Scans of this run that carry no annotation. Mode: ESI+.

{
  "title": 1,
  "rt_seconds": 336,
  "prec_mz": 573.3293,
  "peakList": [[397.210,1.00],[211.136,0.82],[481.293,0.81],[357.192,0.76],[358.726,0.76],[399.231,0.76],[401.211,0.75],[571.352,0.74],[253.201,0.73],[373.309,0.73]]
}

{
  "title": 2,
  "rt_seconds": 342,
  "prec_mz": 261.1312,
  "peakList": [[261.132,1.00],[109.068,0.59],[191.097,0.44],[203.028,0.44],[113.060,0.41],[162.007,0.38],[204.060,0.37],[180.147,0.36],[204.956,0.34],[227.069,0.34]]
}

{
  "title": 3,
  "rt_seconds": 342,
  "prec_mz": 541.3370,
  "peakList": [[369.233,1.00],[399.238,0.96],[143.105,0.93],[171.100,0.93],[541.338,0.72],[269.083,0.62],[385.307,0.55],[384.173,0.54],[135.082,0.53],[105.070,0.52]]
}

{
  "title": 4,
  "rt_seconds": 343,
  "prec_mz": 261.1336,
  "peakList": [[143.998,1.00],[261.133,0.78],[180.022,0.62],[188.086,0.52],[243.163,0.50],[218.955,0.47],[197.197,0.45],[245.226,0.45],[136.925,0.43],[137.119,0.43]]
}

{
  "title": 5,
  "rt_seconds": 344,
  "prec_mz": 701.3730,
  "peakList": [[701.373,1.00],[314.309,0.15],[532.306,0.13],[683.844,0.12],[540.311,0.12],[228.129,0.12],[679.437,0.11],[293.176,0.11],[546.644,0.11],[541.344,0.11]]
}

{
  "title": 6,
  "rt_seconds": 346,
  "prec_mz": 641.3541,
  "peakList": [[227.130,1.00],[415.232,0.92],[453.247,0.83],[623.349,0.64],[163.110,0.62],[397.226,0.59],[641.362,0.58],[398.230,0.53],[554.326,0.43],[639.372,0.43]]
}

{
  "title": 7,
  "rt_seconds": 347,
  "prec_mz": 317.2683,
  "peakList": [[299.255,1.00],[281.251,0.58],[245.219,0.51],[97.103,0.46],[288.156,0.43],[249.158,0.41],[263.196,0.39],[275.157,0.39],[198.042,0.39],[216.058,0.39]]
}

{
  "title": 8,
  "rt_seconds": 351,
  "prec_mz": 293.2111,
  "peakList": [[293.211,1.00],[211.858,0.56],[229.990,0.54],[151.116,0.52],[249.211,0.50],[225.108,0.50],[152.117,0.49],[183.103,0.47],[291.205,0.47],[160.125,0.46]]
}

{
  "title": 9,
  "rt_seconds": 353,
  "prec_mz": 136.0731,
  "peakList": [[136.074,1.00],[116.002,0.18],[107.084,0.15],[116.899,0.13],[82.043,0.02],[128.888,0.02]]
}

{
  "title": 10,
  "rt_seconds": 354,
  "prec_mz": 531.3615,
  "peakList": [[531.368,1.00],[529.349,0.46],[189.113,0.28],[317.238,0.24],[249.108,0.23],[271.173,0.23],[309.020,0.23],[514.815,0.22],[311.714,0.21],[413.211,0.21]]
}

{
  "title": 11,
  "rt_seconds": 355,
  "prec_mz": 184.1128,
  "peakList": [[143.999,1.00],[184.113,0.96],[107.069,0.42],[152.051,0.34],[113.967,0.32],[159.997,0.32],[125.988,0.31],[106.070,0.30],[159.970,0.30],[180.022,0.28]]
}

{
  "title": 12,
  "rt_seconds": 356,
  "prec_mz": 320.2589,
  "peakList": [[187.120,1.00],[213.085,0.93],[279.093,0.84],[154.171,0.76],[207.102,0.76],[145.101,0.69],[231.153,0.69],[194.158,0.68],[273.097,0.66],[280.966,0.65]]
}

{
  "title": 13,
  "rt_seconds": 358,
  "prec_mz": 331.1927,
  "peakList": [[290.155,1.00],[311.145,0.65],[92.060,0.63],[331.192,0.56],[175.016,0.49],[296.234,0.49],[289.156,0.47],[307.080,0.47],[145.105,0.45],[313.246,0.45]]
}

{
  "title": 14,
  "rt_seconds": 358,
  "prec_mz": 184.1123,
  "peakList": [[184.114,1.00],[123.080,0.21],[167.075,0.19],[99.968,0.18],[91.056,0.17],[119.959,0.17],[126.046,0.17],[105.033,0.16],[143.996,0.16],[127.973,0.15]]
}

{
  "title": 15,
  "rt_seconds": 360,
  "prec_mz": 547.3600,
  "peakList": [[547.359,1.00],[545.349,0.99],[359.207,0.46],[225.152,0.45],[374.200,0.43],[381.228,0.42],[480.822,0.40],[431.273,0.39],[409.272,0.36],[115.959,0.36]]
}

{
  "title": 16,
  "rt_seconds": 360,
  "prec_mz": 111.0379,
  "peakList": [[88.021,1.00],[97.029,0.60],[99.012,0.41],[95.025,0.23]]
}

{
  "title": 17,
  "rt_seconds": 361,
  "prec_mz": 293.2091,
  "peakList": [[293.210,1.00],[197.083,0.37],[259.178,0.35],[236.112,0.33],[222.108,0.31],[230.883,0.31],[127.073,0.30],[189.118,0.29],[163.082,0.26],[291.269,0.25]]
}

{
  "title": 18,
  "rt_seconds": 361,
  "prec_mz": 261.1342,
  "peakList": [[261.131,1.00],[184.095,0.48],[206.013,0.40],[229.044,0.36],[170.960,0.36],[191.125,0.32],[219.158,0.31],[156.006,0.30],[219.122,0.28],[183.089,0.26]]
}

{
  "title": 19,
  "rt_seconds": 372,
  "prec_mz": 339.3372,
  "peakList": [[339.340,1.00],[337.237,0.30],[160.115,0.26],[207.087,0.23],[161.098,0.21],[185.166,0.20],[331.220,0.19],[97.099,0.18],[154.070,0.18],[275.137,0.18]]
}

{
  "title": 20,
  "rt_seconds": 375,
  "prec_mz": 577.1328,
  "peakList": [[577.131,1.00],[193.050,0.46],[575.341,0.43],[235.141,0.28],[456.234,0.27],[550.345,0.27],[149.025,0.25],[379.267,0.24],[194.055,0.24],[341.077,0.24]]
}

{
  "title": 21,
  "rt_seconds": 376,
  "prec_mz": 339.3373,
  "peakList": [[339.334,1.00],[324.317,0.21],[328.163,0.16],[181.147,0.15],[97.105,0.15],[224.157,0.14],[337.318,0.14],[317.160,0.14],[212.188,0.13],[195.026,0.13]]
}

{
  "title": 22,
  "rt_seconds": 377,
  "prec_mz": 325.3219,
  "peakList": [[325.324,1.00],[291.235,0.18],[295.096,0.18],[137.116,0.18],[130.051,0.17],[239.146,0.17],[97.101,0.16],[275.174,0.16],[181.136,0.15],[199.115,0.15]]
}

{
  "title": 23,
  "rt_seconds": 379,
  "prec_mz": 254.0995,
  "peakList": [[172.097,1.00],[254.101,0.38],[142.096,0.35],[175.099,0.30],[121.107,0.29],[153.126,0.29],[187.119,0.28],[230.144,0.27],[206.161,0.27],[163.148,0.26]]
}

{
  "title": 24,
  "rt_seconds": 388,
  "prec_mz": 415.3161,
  "peakList": [[415.317,1.00],[301.143,0.86],[372.168,0.40],[413.302,0.35],[379.290,0.32],[400.284,0.32],[232.836,0.27],[172.058,0.27],[107.085,0.25],[312.275,0.25]]
}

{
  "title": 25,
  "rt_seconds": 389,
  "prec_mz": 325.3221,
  "peakList": [[325.322,1.00],[264.250,0.58],[185.177,0.45],[109.100,0.39],[161.133,0.38],[184.040,0.38],[238.258,0.37],[308.254,0.36],[245.232,0.35],[147.122,0.34]]
}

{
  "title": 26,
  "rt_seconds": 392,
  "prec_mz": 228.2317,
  "peakList": [[228.235,1.00],[92.057,0.52],[131.132,0.50],[204.102,0.47],[127.113,0.46],[141.001,0.44],[158.161,0.43],[168.081,0.40],[195.115,0.40],[211.138,0.39]]
}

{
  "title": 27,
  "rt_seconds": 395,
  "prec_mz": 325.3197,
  "peakList": [[282.143,1.00],[323.256,0.96],[266.266,0.80],[294.693,0.75],[125.137,0.64],[153.139,0.62],[96.013,0.61],[179.079,0.61],[265.251,0.60],[165.168,0.57]]
}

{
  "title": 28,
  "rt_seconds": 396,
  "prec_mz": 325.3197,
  "peakList": [[325.319,1.00],[141.136,0.40],[141.001,0.33],[279.109,0.33],[132.988,0.32],[163.146,0.32],[109.114,0.31],[198.098,0.30],[289.220,0.30],[308.263,0.30]]
}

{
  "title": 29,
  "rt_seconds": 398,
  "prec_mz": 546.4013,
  "peakList": [[529.369,1.00],[165.092,0.86],[219.170,0.68],[415.101,0.54],[317.189,0.49],[139.048,0.45],[202.040,0.40],[426.204,0.40],[387.168,0.38],[486.139,0.36]]
}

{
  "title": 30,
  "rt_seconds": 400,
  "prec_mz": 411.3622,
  "peakList": [[171.113,1.00],[271.152,0.82],[376.325,0.77],[382.208,0.67],[145.105,0.66],[396.332,0.65],[141.096,0.62],[205.192,0.60],[185.140,0.59],[105.069,0.58]]
}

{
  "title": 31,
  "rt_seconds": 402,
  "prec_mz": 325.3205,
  "peakList": [[325.323,1.00],[254.138,0.62],[181.155,0.54],[183.218,0.52],[267.154,0.50],[125.095,0.48],[95.086,0.48],[294.171,0.48],[293.302,0.47],[276.713,0.43]]
}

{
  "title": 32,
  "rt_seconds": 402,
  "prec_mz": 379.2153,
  "peakList": [[120.997,1.00],[102.984,0.91],[193.015,0.90],[121.999,0.71],[168.174,0.51],[298.260,0.49],[361.258,0.46],[240.038,0.46],[323.244,0.40],[350.259,0.40]]
}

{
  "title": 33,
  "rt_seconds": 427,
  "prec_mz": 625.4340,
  "peakList": [[427.361,1.00],[445.375,0.96],[171.139,0.47],[428.356,0.40],[417.313,0.37],[351.153,0.34],[329.256,0.33],[321.228,0.32],[206.122,0.31],[255.234,0.30]]
}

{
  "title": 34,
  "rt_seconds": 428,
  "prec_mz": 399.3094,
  "peakList": [[399.309,1.00],[397.276,0.29],[199.157,0.25],[209.119,0.20],[167.106,0.20],[293.296,0.20],[343.218,0.20],[253.211,0.19],[312.206,0.19],[225.126,0.19]]
}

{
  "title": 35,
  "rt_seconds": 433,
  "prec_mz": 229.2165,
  "peakList": [[229.214,1.00],[121.970,0.22],[113.127,0.21],[173.150,0.18],[158.960,0.18],[109.099,0.17],[211.170,0.15],[119.087,0.14],[213.110,0.07],[205.882,0.02]]
}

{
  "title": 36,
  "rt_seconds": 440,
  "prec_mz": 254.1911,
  "peakList": [[254.192,1.00],[219.211,0.15],[172.098,0.14],[237.222,0.14],[185.159,0.11],[196.112,0.11],[219.237,0.09],[177.163,0.09],[167.150,0.08],[212.148,0.08]]
}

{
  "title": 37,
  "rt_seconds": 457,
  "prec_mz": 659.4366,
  "peakList": [[659.432,1.00],[487.292,0.07],[83.061,0.07],[149.096,0.06],[195.173,0.06],[657.423,0.06],[657.903,0.05],[173.085,0.05],[327.228,0.05],[524.287,0.05]]
}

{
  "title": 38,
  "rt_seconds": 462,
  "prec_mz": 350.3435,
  "peakList": [[350.346,1.00],[227.210,0.15],[317.685,0.11],[169.005,0.10],[231.147,0.10],[167.078,0.09],[170.994,0.09],[207.022,0.09],[291.158,0.09],[347.225,0.09]]
}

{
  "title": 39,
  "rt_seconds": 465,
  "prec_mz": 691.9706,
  "peakList": [[691.973,1.00],[689.492,0.47],[689.994,0.43],[133.085,0.30],[89.063,0.25],[144.075,0.22],[571.317,0.22],[249.115,0.21],[177.118,0.19],[123.084,0.17]]
}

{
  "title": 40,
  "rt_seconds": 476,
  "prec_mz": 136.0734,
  "peakList": [[136.073,1.00],[77.894,0.21],[109.070,0.20],[117.955,0.19],[111.984,0.06]]
}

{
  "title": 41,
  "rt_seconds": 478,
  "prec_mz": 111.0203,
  "peakList": [[97.008,1.00],[88.001,0.48],[109.017,0.46],[82.006,0.04]]
}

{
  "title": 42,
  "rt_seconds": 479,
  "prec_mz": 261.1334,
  "peakList": [[261.134,1.00],[149.087,0.17],[125.068,0.14],[204.080,0.13],[225.144,0.11],[219.140,0.11],[107.086,0.10],[205.153,0.10],[173.059,0.09],[185.110,0.08]]
}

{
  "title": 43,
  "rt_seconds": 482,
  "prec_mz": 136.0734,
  "peakList": [[136.072,1.00],[117.957,0.22],[118.039,0.16]]
}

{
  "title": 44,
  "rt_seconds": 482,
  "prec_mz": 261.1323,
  "peakList": [[261.133,1.00],[248.148,0.30],[221.087,0.21],[219.075,0.20],[204.120,0.18],[166.982,0.05],[189.808,0.03]]
}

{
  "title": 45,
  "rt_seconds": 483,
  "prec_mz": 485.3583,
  "peakList": [[485.356,1.00],[483.372,0.17],[107.086,0.15],[466.354,0.13],[181.080,0.11],[399.250,0.10],[360.007,0.10],[413.263,0.10],[256.183,0.10],[219.187,0.10]]
}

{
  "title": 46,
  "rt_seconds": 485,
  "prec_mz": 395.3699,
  "peakList": [[395.367,1.00],[159.121,0.41],[201.161,0.37],[109.101,0.27],[255.214,0.25],[215.182,0.24],[350.346,0.22],[105.072,0.20],[213.160,0.18],[147.081,0.17]]
}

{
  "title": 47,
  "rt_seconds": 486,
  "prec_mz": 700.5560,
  "peakList": [[700.558,1.00],[592.471,0.85],[401.223,0.72],[404.253,0.72],[109.102,0.68],[185.895,0.61],[97.101,0.61],[193.145,0.61],[177.109,0.56],[698.454,0.53]]
}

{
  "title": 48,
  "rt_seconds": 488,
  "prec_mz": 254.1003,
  "peakList": [[254.102,1.00],[172.098,0.79],[158.009,0.27],[146.101,0.25],[175.115,0.25],[173.103,0.22],[88.045,0.21],[196.115,0.21],[141.128,0.21],[183.092,0.18]]
}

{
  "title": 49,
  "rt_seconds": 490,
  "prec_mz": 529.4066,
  "peakList": [[529.406,1.00],[527.365,0.11],[172.095,0.09],[508.415,0.08],[175.149,0.08],[487.377,0.08],[527.288,0.08],[470.369,0.08],[80.947,0.07],[324.897,0.07]]
}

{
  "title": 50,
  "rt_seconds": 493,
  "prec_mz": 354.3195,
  "peakList": [[354.322,1.00],[331.304,0.93],[113.079,0.30],[117.072,0.21],[320.335,0.20],[166.158,0.19],[313.301,0.18],[332.301,0.17],[282.280,0.15],[131.091,0.15]]
}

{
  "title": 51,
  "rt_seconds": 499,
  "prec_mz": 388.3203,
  "peakList": [[388.322,1.00],[238.952,0.25],[342.306,0.25],[149.026,0.24],[244.004,0.22],[323.326,0.22],[260.109,0.22],[231.107,0.21],[298.243,0.20],[157.095,0.18]]
}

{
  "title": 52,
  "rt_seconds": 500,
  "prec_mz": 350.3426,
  "peakList": [[350.342,1.00],[233.228,0.20],[333.311,0.18],[192.097,0.16],[168.001,0.15],[133.978,0.14],[164.148,0.14],[157.088,0.14],[167.142,0.14],[235.172,0.13]]
}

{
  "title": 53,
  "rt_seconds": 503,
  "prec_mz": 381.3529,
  "peakList": [[381.352,1.00],[255.212,0.35],[133.099,0.23],[199.153,0.21],[145.104,0.19],[320.347,0.17],[159.118,0.17],[275.272,0.17],[165.163,0.16],[379.372,0.16]]
}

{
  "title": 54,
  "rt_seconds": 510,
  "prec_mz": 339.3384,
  "peakList": [[339.338,1.00],[337.105,0.50],[101.073,0.39],[337.329,0.33],[149.135,0.30],[152.043,0.28],[256.261,0.28],[307.181,0.28],[199.966,0.28],[304.306,0.26]]
}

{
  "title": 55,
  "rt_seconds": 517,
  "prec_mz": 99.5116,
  "peakList": [[99.512,1.00],[88.008,0.62],[88.122,0.12]]
}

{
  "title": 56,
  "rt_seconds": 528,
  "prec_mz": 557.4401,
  "peakList": [[557.443,1.00],[124.046,0.44],[429.384,0.43],[537.517,0.39],[552.308,0.30],[219.179,0.28],[111.079,0.27],[216.070,0.27],[555.368,0.27],[259.165,0.26]]
}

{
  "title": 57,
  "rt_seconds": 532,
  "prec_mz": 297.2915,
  "peakList": [[297.292,1.00],[235.157,0.29],[225.198,0.24],[184.926,0.24],[184.891,0.23],[161.020,0.23],[229.213,0.22],[283.177,0.22],[280.260,0.21],[238.216,0.21]]
}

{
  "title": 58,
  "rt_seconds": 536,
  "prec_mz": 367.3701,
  "peakList": [[367.372,1.00],[224.073,0.29],[211.174,0.28],[160.118,0.28],[337.332,0.27],[195.176,0.27],[240.215,0.26],[301.155,0.25],[365.356,0.24],[350.300,0.23]]
}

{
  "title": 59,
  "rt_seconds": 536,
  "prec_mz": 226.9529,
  "peakList": [[90.977,1.00],[158.963,0.76],[95.084,0.56],[114.090,0.55],[127.073,0.54],[163.116,0.50],[111.081,0.47],[141.103,0.43],[143.956,0.40],[152.107,0.40]]
}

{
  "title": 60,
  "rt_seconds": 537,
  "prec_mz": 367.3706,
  "peakList": [[367.371,1.00],[199.967,0.78],[365.358,0.75],[350.342,0.69],[115.088,0.52],[123.111,0.49],[184.202,0.48],[193.112,0.48],[337.299,0.48],[170.991,0.46]]
}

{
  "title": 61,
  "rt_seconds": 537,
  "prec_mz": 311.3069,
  "peakList": [[311.306,1.00],[183.049,0.32],[123.117,0.32],[184.891,0.31],[176.936,0.27],[112.079,0.24],[305.150,0.22],[107.971,0.22],[211.173,0.21],[152.002,0.21]]
}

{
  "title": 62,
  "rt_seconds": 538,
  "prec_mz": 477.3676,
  "peakList": [[475.406,1.00],[133.089,0.92],[302.973,0.92],[189.078,0.77],[177.039,0.76],[135.911,0.73],[407.349,0.73],[271.244,0.72],[308.954,0.69],[437.331,0.69]]
}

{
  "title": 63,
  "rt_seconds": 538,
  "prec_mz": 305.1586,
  "peakList": [[305.161,1.00],[303.148,0.40],[259.069,0.30],[249.132,0.29],[260.889,0.25],[115.985,0.23],[191.125,0.23],[236.097,0.21],[226.830,0.20],[243.030,0.20]]
}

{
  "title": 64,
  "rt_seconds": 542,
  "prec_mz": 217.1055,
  "peakList": [[217.107,1.00],[80.947,0.11],[160.090,0.10],[176.085,0.10],[161.106,0.09],[200.121,0.09],[157.043,0.08],[177.126,0.08],[93.069,0.08],[90.974,0.08]]
}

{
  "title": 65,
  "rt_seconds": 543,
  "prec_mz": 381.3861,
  "peakList": [[338.352,1.00],[147.953,0.64],[321.312,0.63],[130.973,0.62],[210.189,0.61],[365.246,0.61],[171.134,0.58],[208.168,0.57],[185.051,0.56],[251.073,0.56]]
}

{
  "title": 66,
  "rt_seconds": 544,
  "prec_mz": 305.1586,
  "peakList": [[305.157,1.00],[80.956,0.29],[82.988,0.22],[237.894,0.22],[289.089,0.21],[167.119,0.21],[165.117,0.19],[132.992,0.19],[207.125,0.18],[265.155,0.18]]
}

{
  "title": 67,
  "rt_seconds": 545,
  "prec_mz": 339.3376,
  "peakList": [[339.341,1.00],[337.321,0.17],[281.203,0.15],[149.130,0.13],[213.151,0.13],[100.078,0.12],[195.215,0.12],[133.987,0.11],[337.105,0.11],[101.067,0.11]]
}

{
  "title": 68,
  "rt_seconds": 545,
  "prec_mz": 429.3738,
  "peakList": [[226.949,1.00],[411.376,0.91],[427.323,0.69],[99.119,0.63],[171.108,0.60],[387.333,0.60],[217.152,0.59],[388.333,0.57],[393.354,0.56],[213.160,0.55]]
}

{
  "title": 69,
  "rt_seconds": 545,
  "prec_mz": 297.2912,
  "peakList": [[297.291,1.00],[153.171,0.80],[156.188,0.50],[184.890,0.49],[190.132,0.47],[295.117,0.47],[295.281,0.47],[155.178,0.45],[190.985,0.42],[193.190,0.42]]
}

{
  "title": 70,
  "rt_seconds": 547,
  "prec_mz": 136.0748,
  "peakList": [[136.073,1.00],[117.957,0.29],[112.918,0.04]]
}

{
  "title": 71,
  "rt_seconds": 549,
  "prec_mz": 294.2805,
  "peakList": [[294.281,1.00],[182.189,0.47],[96.962,0.36],[107.080,0.33],[158.965,0.33],[282.060,0.33],[235.142,0.31],[226.956,0.31],[254.998,0.31],[229.096,0.30]]
}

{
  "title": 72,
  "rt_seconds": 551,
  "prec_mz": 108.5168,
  "peakList": [[98.014,1.00]]
}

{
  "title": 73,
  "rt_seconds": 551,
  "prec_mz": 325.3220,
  "peakList": [[325.324,1.00],[282.311,0.16],[111.122,0.10],[280.306,0.09],[281.089,0.09],[90.974,0.08],[207.051,0.08],[83.084,0.08],[107.966,0.08],[256.970,0.08]]
}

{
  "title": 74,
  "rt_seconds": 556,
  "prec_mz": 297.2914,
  "peakList": [[297.291,1.00],[121.111,0.18],[82.945,0.17],[184.884,0.16],[175.118,0.14],[90.976,0.14],[97.100,0.13],[279.212,0.13],[169.065,0.12],[162.910,0.12]]
}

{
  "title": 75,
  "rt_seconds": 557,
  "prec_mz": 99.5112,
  "peakList": [[82.941,1.00]]
}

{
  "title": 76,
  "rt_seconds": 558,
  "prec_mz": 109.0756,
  "peakList": [[109.076,1.00],[108.082,0.15]]
}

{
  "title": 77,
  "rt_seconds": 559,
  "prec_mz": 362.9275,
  "peakList": [[158.966,1.00],[226.955,0.84],[90.977,0.74],[361.149,0.58],[328.127,0.47],[183.071,0.40],[308.200,0.38],[198.061,0.36],[322.344,0.35],[184.210,0.33]]
}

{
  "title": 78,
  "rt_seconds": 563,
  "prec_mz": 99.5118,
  "peakList": [[99.054,1.00],[98.951,0.45],[99.076,0.42],[98.991,0.32]]
}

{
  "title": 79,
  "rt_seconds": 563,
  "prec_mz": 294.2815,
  "peakList": [[226.951,1.00],[294.280,0.53],[158.961,0.32],[90.977,0.30],[207.048,0.19],[168.138,0.18],[244.150,0.17],[216.204,0.16],[125.935,0.15],[197.064,0.14]]
}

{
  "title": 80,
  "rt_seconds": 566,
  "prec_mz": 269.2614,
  "peakList": [[269.263,1.00],[135.005,0.25],[172.099,0.18],[132.983,0.17],[186.120,0.17],[251.187,0.16],[113.922,0.15],[109.098,0.15],[252.228,0.13],[252.145,0.12]]
}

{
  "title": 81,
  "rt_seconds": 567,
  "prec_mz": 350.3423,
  "peakList": [[350.344,1.00],[308.346,0.08],[212.212,0.08],[109.100,0.07],[123.122,0.07],[140.103,0.07],[216.921,0.06],[307.104,0.06],[304.306,0.06],[124.119,0.06]]
}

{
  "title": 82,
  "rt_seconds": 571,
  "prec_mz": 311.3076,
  "peakList": [[311.307,1.00],[174.018,0.20],[293.207,0.20],[184.895,0.19],[158.968,0.18],[267.140,0.16],[309.300,0.16],[243.947,0.16],[107.979,0.16],[294.273,0.16]]
}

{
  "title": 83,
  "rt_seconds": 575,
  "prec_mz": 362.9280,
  "peakList": [[226.956,1.00],[158.961,0.39],[249.130,0.32],[90.978,0.28],[361.150,0.27],[226.790,0.19],[297.056,0.15],[248.208,0.15],[262.082,0.13],[80.945,0.13]]
}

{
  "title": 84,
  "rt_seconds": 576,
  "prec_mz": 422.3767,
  "peakList": [[422.374,1.00],[216.926,0.60],[376.327,0.60],[226.953,0.53],[218.928,0.32],[405.392,0.30],[287.114,0.29],[196.163,0.28],[249.249,0.28],[276.882,0.25]]
}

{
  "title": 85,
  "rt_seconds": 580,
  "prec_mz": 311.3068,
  "peakList": [[311.305,1.00],[90.977,0.45],[160.090,0.43],[97.099,0.38],[224.989,0.37],[294.314,0.37],[108.948,0.34],[132.999,0.33],[139.152,0.32],[309.153,0.31]]
}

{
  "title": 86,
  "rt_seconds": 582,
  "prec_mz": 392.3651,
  "peakList": [[392.363,1.00],[268.155,0.23],[186.780,0.21],[82.946,0.20],[346.281,0.19],[226.948,0.19],[179.095,0.18],[189.050,0.18],[153.161,0.17],[332.329,0.17]]
}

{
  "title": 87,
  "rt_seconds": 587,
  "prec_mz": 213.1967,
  "peakList": [[213.198,1.00],[94.065,0.39],[195.123,0.37],[170.090,0.36],[198.103,0.33],[112.073,0.29],[169.000,0.19],[171.090,0.19],[194.147,0.10],[162.051,0.03]]
}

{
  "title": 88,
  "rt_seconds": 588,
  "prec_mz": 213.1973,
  "peakList": [[213.197,1.00],[128.124,0.21],[155.054,0.20],[195.087,0.19],[173.090,0.17],[195.115,0.16],[119.062,0.15],[141.138,0.14],[117.931,0.13],[120.063,0.13]]
}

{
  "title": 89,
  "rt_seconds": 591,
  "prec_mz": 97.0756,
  "peakList": [[97.074,1.00],[86.534,0.02]]
}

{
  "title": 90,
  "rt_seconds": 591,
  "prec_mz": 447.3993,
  "peakList": [[113.136,1.00],[158.962,0.90],[226.949,0.86],[183.217,0.67],[174.940,0.59],[90.978,0.57],[107.962,0.57],[141.166,0.57],[151.094,0.57],[439.765,0.57]]
}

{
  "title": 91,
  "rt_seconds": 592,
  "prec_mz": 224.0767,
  "peakList": [[224.074,1.00],[184.985,0.65],[158.965,0.50],[165.138,0.50],[160.987,0.46],[184.029,0.46],[152.040,0.45],[95.018,0.44],[147.115,0.37],[181.977,0.36]]
}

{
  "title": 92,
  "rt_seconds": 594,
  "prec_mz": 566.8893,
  "peakList": [[226.952,1.00],[430.917,0.82],[362.928,0.79],[158.964,0.64],[124.086,0.61],[432.424,0.41],[90.978,0.38],[383.040,0.35],[564.555,0.33],[346.899,0.31]]
}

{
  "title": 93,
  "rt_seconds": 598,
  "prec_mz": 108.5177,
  "peakList": [[98.014,1.00],[89.007,0.22],[74.933,0.19],[97.988,0.14]]
}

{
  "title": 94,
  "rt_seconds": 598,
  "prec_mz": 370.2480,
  "peakList": [[124.087,1.00],[247.169,0.43],[216.959,0.23],[214.918,0.22],[193.200,0.20],[177.031,0.19],[241.105,0.19],[218.908,0.17],[186.921,0.17],[189.168,0.17]]
}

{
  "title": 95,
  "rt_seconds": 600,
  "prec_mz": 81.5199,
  "peakList": [[79.017,1.00]]
}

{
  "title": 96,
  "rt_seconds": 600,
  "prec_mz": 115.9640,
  "peakList": [[115.963,1.00],[104.004,0.30],[104.988,0.26],[113.977,0.21],[98.960,0.17],[91.963,0.15],[97.977,0.14],[113.958,0.10],[97.028,0.05],[111.129,0.02]]
}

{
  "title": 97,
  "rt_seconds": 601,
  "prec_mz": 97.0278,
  "peakList": [[87.003,1.00],[86.024,0.85],[77.996,0.82],[94.011,0.81],[97.024,0.68]]
}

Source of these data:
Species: Homo sapiens
Instrument: maXis
Study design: Skin swabs from Hadza people and from chimpanzees, plus environmental items such as repellents, were profiled by untargeted LC-MS/MS. The design compares skin of different body sites and species against control blanks.
Preparation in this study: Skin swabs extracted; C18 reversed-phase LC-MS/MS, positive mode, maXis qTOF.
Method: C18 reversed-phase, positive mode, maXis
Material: skin swab
Data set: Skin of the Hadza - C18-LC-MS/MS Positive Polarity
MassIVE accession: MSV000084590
